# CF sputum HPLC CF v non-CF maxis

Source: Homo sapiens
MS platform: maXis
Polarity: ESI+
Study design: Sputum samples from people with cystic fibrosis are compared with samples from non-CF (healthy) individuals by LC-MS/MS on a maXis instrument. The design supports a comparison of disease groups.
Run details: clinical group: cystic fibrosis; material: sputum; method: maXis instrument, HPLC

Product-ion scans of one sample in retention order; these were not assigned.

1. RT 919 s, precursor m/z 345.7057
mz,intensity
112.0870,46
116.0685,31
120.0801,100
129.1025,48
155.1172,31
157.1060,35
191.1173,32
201.1230,61
217.1178,68
287.1483,35

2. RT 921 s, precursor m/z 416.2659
mz,intensity
110.0703,49
120.0795,36
129.1018,77
155.0809,35
156.0779,100
200.1417,29
270.1929,34
284.1258,37
383.2766,87
384.2785,37

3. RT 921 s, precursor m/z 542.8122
mz,intensity
129.1023,19
187.1447,28
188.0724,16
199.1808,100
200.1803,21
203.1013,41
215.1373,18
229.1561,16
231.0977,60
302.1343,17

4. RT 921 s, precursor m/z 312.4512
mz,intensity
110.0702,33
129.1021,100
136.0741,21
155.0797,23
156.0756,39
157.1071,23
183.1496,21
242.1951,19
270.1919,28
284.1268,19

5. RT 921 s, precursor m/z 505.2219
mz,intensity
110.0727,24
132.1035,22
165.0516,20
181.0594,35
189.0819,20
197.1280,62
199.0707,22
217.0819,100
243.1343,89
245.0769,96

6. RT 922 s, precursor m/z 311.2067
mz,intensity
110.0707,61
120.0812,29
129.1021,100
136.0745,25
156.0767,57
157.1076,25
200.1375,27
225.1743,27
270.1957,30
284.1255,25

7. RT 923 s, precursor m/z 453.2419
mz,intensity
110.0715,11
115.0845,8
119.0502,10
120.0797,9
129.1024,13
136.0756,100
165.0543,9
173.1300,46
249.1582,10
253.1177,15

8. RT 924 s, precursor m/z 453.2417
mz,intensity
120.0802,25
128.1060,12
129.1030,23
136.0763,100
137.0789,10
144.0701,8
173.1283,38
201.1218,10
249.1562,21
253.1191,10

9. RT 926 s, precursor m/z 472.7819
mz,intensity
120.0792,13
129.1020,24
132.1028,23
136.0761,14
173.0944,16
215.1398,12
229.1524,12
231.1681,18
249.1576,100
250.1617,19

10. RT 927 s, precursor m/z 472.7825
mz,intensity
120.0799,37
129.1039,29
130.0841,17
132.1033,26
136.0749,21
227.1749,22
229.1534,21
231.1738,40
249.1575,100
343.6920,17

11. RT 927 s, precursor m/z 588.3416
mz,intensity
129.1028,36
136.0750,15
186.0871,100
187.1068,24
240.1313,15
257.1595,17
285.1539,22
337.1484,15
354.1745,46
372.1883,17

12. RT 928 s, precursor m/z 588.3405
mz,intensity
129.1022,45
186.0872,100
187.1056,34
214.1230,14
240.1324,21
268.1635,15
285.1552,36
354.1762,58
372.1981,21
453.2439,15

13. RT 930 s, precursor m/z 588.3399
mz,intensity
129.1031,91
159.1116,20
169.0583,24
186.0864,93
187.1051,19
285.1528,37
337.1455,23
339.2131,20
354.1745,100
372.1893,20

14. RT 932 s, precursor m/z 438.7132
mz,intensity
110.0708,20
120.0804,100
121.0824,19
129.1023,54
132.1012,34
136.0748,72
165.0546,56
182.0817,56
227.1109,19
383.2842,25

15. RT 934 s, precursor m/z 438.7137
mz,intensity
102.0549,29
104.0531,20
110.0705,42
120.0809,81
129.1015,100
136.0764,87
165.0565,75
182.0812,57
217.1352,25
249.1553,21

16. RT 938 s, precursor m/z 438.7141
mz,intensity
110.0713,22
120.0806,100
129.1010,32
136.0755,93
137.0759,20
165.0543,73
166.0564,18
166.0870,21
182.0802,75
229.1579,26

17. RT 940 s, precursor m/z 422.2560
mz,intensity
102.0544,37
127.0873,22
129.1020,28
132.1024,43
155.0812,35
173.0919,100
201.0887,38
300.1660,18
385.2600,20
413.2528,28

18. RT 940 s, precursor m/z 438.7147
mz,intensity
113.0675,24
119.0496,24
120.0802,100
129.1007,29
136.0760,79
165.0553,64
177.1003,24
182.0802,60
249.1580,32
267.1110,28

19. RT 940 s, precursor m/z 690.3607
mz,intensity
185.0927,17
185.1285,13
251.1088,11
303.1375,9
338.1345,9
387.2249,11
417.1805,8
435.1893,100
436.1926,15
506.2319,17

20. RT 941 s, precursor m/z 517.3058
mz,intensity
129.1022,34
173.1278,85
186.0862,100
201.1236,56
202.0793,28
241.1295,44
252.1003,36
269.1239,95
270.1084,27
287.1350,92

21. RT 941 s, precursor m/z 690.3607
mz,intensity
185.0881,14
199.1037,12
251.1053,23
256.1670,17
338.1380,12
387.2229,26
399.1688,12
435.1893,100
436.1920,14
690.3545,10

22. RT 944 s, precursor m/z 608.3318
mz,intensity
147.0769,35
159.0919,19
173.1295,21
187.1072,10
201.1256,21
217.0830,13
234.1084,100
235.1112,20
315.1790,11
387.2042,10

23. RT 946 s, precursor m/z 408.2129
mz,intensity
110.0722,37
120.0803,42
121.0830,26
129.1024,34
157.1331,100
173.1289,29
182.0813,29
257.1397,30
285.1349,31
367.1369,87

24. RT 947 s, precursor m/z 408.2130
mz,intensity
110.0718,35
120.0794,29
157.1332,100
159.0875,23
165.0531,22
173.1287,31
201.1269,23
285.1310,25
349.1248,42
367.1428,44

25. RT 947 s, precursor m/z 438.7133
mz,intensity
110.0707,19
119.0483,16
120.0807,60
127.0867,15
136.0756,82
165.0543,48
182.0809,36
187.1078,100
215.0999,17
215.1368,24

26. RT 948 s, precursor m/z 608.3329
mz,intensity
130.0491,12
147.0763,48
159.0911,17
173.1286,21
201.1226,16
217.0816,12
234.1081,100
235.1102,22
315.1804,11
430.2263,12

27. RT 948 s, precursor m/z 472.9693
mz,intensity
120.0813,5
129.1012,9
155.0820,5
215.1361,5
229.1176,3
243.1357,4
249.1575,100
250.1619,14
326.1775,4
383.2731,7

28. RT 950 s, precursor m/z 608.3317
mz,intensity
147.0764,63
159.0924,19
173.1279,30
201.1227,26
216.0912,17
217.0822,23
234.1080,100
315.1788,25
387.2008,18
430.2316,19

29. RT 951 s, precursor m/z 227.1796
mz,intensity
98.1002,7
98.9617,6
100.1119,100
101.1147,14
110.0646,5
116.9724,11
117.9818,7
126.9688,8
162.9043,6
199.1759,7

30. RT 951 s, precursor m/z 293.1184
mz,intensity
91.0520,13
111.0783,16
119.0486,41
123.0426,51
129.1047,14
136.0759,100
147.0444,17
165.0554,44
166.0559,14
202.0862,12

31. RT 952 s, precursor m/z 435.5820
mz,intensity
120.0806,100
129.1040,17
136.0753,19
141.1005,19
165.0547,22
182.0809,33
203.1205,16
215.1376,61
249.1582,28
263.1389,29

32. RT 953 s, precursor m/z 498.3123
mz,intensity
136.0744,44
202.0835,23
209.0964,20
231.1706,32
240.1453,33
251.1134,32
268.1411,100
364.1997,21
399.2350,54
400.2361,34

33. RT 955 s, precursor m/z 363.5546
mz,intensity
110.0227,19
120.0809,100
129.1020,18
130.0643,22
197.1045,23
215.0818,58
221.1273,21
257.0905,40
336.2218,19
336.7242,22

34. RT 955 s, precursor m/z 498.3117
mz,intensity
120.0802,83
129.1012,54
136.0766,65
166.0871,30
173.0546,28
185.0543,34
240.1438,32
268.1397,84
399.2364,68
498.3057,100

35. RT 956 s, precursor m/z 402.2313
mz,intensity
159.0760,11
171.1160,13
173.1288,100
174.1301,13
201.1241,29
215.1385,13
226.1213,12
233.1532,13
254.1593,30
302.1570,17

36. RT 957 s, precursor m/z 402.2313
mz,intensity
116.0703,17
120.0804,24
136.0744,19
143.1185,26
171.1088,16
173.1286,100
233.1131,18
233.1497,20
254.1626,28
302.1629,18

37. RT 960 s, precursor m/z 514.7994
mz,intensity
120.0811,44
136.0758,22
215.1381,100
216.1452,20
243.1347,61
247.1453,14
357.1773,51
411.2258,14
428.2490,21
429.2487,14

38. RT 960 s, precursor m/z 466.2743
mz,intensity
120.0772,17
129.1027,32
130.1082,12
136.0754,16
157.1333,67
158.1388,14
185.1289,100
200.1031,14
256.1639,17
338.6878,34

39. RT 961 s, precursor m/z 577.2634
mz,intensity
101.0702,32
120.0803,100
166.0862,84
185.1634,76
186.1675,27
213.1581,59
276.1365,27
277.1193,36
294.1471,38
350.1696,30

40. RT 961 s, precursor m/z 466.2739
mz,intensity
120.0789,20
129.1019,15
136.0750,16
157.1327,100
185.1291,79
186.1309,16
256.1647,25
260.1451,15
260.1962,21
338.6878,28

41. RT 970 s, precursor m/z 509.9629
mz,intensity
120.0809,49
129.1032,100
136.0764,35
166.0853,25
186.1245,40
201.1256,29
219.1136,32
229.1211,33
246.1824,25
267.1201,28

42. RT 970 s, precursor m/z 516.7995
mz,intensity
120.0825,23
129.1020,21
145.0964,100
173.0921,62
203.1022,26
233.1463,23
286.1764,62
287.1823,19
339.1933,22
357.2117,26

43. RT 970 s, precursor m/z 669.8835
mz,intensity
120.0805,10
129.1033,7
174.1297,7
201.0889,9
229.1545,100
230.1602,18
243.1454,7
309.1531,8
372.1555,8
514.2694,13

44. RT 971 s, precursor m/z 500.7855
mz,intensity
129.1011,19
159.0906,35
173.1286,100
201.1232,58
215.1386,100
219.0975,14
243.1314,20
284.1970,15
413.2355,15
486.2547,21

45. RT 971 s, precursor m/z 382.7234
mz,intensity
102.0555,25
129.1024,100
186.1240,66
215.1389,38
226.1222,43
246.1807,27
271.1509,47
303.2038,31
314.1911,23
370.1534,25

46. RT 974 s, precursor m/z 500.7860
mz,intensity
159.0916,24
173.1282,100
174.1307,9
201.1229,29
215.1383,72
216.1413,9
263.1393,8
298.1551,8
315.1803,11
486.2554,13

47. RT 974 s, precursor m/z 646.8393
mz,intensity
104.0538,24
136.0767,21
147.0774,15
158.0990,20
199.1841,15
203.1216,100
231.1167,59
232.1197,15
233.1129,14
288.1345,20

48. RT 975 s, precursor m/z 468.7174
mz,intensity
120.0804,39
129.1021,69
132.0782,29
136.0768,34
159.0921,100
160.0945,27
170.0606,40
190.0675,46
240.1340,29
285.0860,39

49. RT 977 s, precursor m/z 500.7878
mz,intensity
129.1015,13
131.0813,25
132.1026,20
159.0777,34
173.1285,100
201.1224,45
215.1390,96
243.1317,24
263.1379,19
400.7090,14

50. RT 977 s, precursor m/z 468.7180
mz,intensity
129.1024,88
130.0649,46
132.0807,28
132.1026,27
159.0923,100
170.0607,52
190.0670,47
240.1344,35
260.1965,48
285.0869,27

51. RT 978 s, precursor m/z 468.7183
mz,intensity
129.1026,48
130.0671,33
132.0822,31
132.1019,18
159.0908,100
170.0594,31
190.0691,35
240.1322,20
260.1956,24
453.3405,17

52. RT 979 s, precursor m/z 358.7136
mz,intensity
116.0727,16
128.1051,11
142.0919,9
157.1054,11
173.1283,100
183.1115,11
185.1024,9
201.1224,15
237.1330,24
254.1624,35

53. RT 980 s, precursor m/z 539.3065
mz,intensity
116.0687,26
132.1014,100
150.0584,22
189.0863,19
197.1280,30
216.0962,32
244.0906,24
245.1849,25
246.1902,19
328.2029,26

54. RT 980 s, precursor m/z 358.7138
mz,intensity
113.0707,11
116.0699,12
120.0790,16
128.1071,14
173.1284,100
185.1052,13
201.1241,18
237.1317,20
254.1603,44
263.1441,18

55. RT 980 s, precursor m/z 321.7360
mz,intensity
129.1022,44
130.0879,22
136.0746,15
143.1183,100
147.1134,57
171.1125,24
185.1639,20
199.1796,48
227.1761,18
246.1825,28

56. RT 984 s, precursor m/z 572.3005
mz,intensity
110.0710,5
129.1023,7
199.0700,5
227.0633,10
229.1549,100
230.1231,5
230.1577,20
245.0770,28
328.2247,5
344.1443,6

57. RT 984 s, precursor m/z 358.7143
mz,intensity
163.0770,13
173.1283,100
177.1030,14
183.1087,23
185.1009,14
199.1052,13
201.1224,30
237.1336,16
254.1626,28
263.1336,12

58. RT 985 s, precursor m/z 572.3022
mz,intensity
120.0805,7
129.1026,7
183.1482,6
201.1229,5
217.0798,8
227.0678,5
229.1552,100
230.1580,16
245.0759,26
328.2218,6

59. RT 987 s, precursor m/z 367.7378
mz,intensity
110.0696,31
120.0796,31
132.1029,26
157.1330,88
201.1259,18
209.1003,24
235.1194,100
236.1205,32
306.1565,32
322.1859,23

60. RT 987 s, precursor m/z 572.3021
mz,intensity
120.0809,13
129.1022,14
183.1513,9
200.1408,8
217.0840,12
227.0679,11
229.1549,100
230.1595,17
245.0764,25
344.1450,7
